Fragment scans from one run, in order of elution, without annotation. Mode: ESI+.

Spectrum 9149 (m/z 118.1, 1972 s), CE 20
intense, > 30 %: m/z 72.1

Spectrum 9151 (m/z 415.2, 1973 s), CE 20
intense, > 30 %: m/z 119.1

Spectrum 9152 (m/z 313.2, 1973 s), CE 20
intense, > 30 %: m/z 91.1
moderate, 5–30 %: m/z 311.2

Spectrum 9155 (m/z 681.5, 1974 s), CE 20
intense, > 30 %: m/z 663.5 664.5
moderate, 5–30 %: m/z 607.4 608.4 665.5

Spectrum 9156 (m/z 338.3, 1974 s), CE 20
intense, > 30 %: m/z 90.1 338.3

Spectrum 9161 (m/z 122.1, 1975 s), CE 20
intense, > 30 %: m/z 122.1

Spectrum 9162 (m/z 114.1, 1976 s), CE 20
intense, > 30 %: m/z 70.1 114.1

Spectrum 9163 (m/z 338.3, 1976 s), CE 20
intense, > 30 %: m/z 69.1 90.1 338.4

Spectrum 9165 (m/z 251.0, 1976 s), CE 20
intense, > 30 %: m/z 197.0 224.0 242.0 251.0

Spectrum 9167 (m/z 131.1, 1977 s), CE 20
intense, > 30 %: m/z 86.1

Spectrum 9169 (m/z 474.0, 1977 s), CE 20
intense, > 30 %: m/z 465.0 474.0

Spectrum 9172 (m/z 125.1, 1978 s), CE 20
intense, > 30 %: m/z 84.0 125.1

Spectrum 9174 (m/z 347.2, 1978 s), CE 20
intense, > 30 %: m/z 71.1 161.1 239.2

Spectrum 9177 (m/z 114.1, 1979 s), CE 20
intense, > 30 %: m/z 70.1 114.1

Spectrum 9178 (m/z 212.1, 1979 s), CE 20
intense, > 30 %: m/z 212.1

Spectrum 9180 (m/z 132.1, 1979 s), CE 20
intense, > 30 %: m/z 86.1

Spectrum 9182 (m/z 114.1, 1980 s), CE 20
intense, > 30 %: m/z 70.1 114.1

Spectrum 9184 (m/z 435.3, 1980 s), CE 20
intense, > 30 %: m/z 119.1 135.1

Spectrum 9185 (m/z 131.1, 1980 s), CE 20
intense, > 30 %: m/z 86.1
moderate, 5–30 %: m/z 89.1

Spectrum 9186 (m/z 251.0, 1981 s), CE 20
intense, > 30 %: m/z 197.0 224.0 242.0 251.0

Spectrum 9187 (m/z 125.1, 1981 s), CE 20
intense, > 30 %: m/z 125.1

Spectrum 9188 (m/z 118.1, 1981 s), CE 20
intense, > 30 %: m/z 72.1

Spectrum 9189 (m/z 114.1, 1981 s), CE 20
intense, > 30 %: m/z 70.1 114.1

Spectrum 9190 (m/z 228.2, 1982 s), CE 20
intense, > 30 %: m/z 67.1 81.1 95.1

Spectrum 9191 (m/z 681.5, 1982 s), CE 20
intense, > 30 %: m/z 663.5 664.5
moderate, 5–30 %: m/z 607.4 665.5

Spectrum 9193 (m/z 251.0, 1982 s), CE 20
intense, > 30 %: m/z 197.0 224.0 242.0 251.0

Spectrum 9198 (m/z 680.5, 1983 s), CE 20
intense, > 30 %: m/z 663.5 664.5
moderate, 5–30 %: m/z 607.4 608.4 665.5

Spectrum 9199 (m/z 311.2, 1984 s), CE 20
intense, > 30 %: m/z 91.1 149.0 311.2

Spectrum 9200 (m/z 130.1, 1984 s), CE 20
intense, > 30 %: m/z 86.1

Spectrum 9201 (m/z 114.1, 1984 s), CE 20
intense, > 30 %: m/z 70.1 114.1

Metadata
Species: Homo sapiens
Instrument: Bruker Impact II QqTOF
Study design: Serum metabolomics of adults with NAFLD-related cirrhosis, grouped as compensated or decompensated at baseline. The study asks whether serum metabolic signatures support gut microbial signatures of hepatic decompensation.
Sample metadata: method: HILIC; SeQuant ZIC-pHILIC Column; Bruker Impact II QqTOF; clinical group: compensated NAFLD-related cirrhosis; material: serum; chromatography: HILIC; SeQuant ZIC-pHILIC Column
Title: Cirrhosis-related metabolomics study
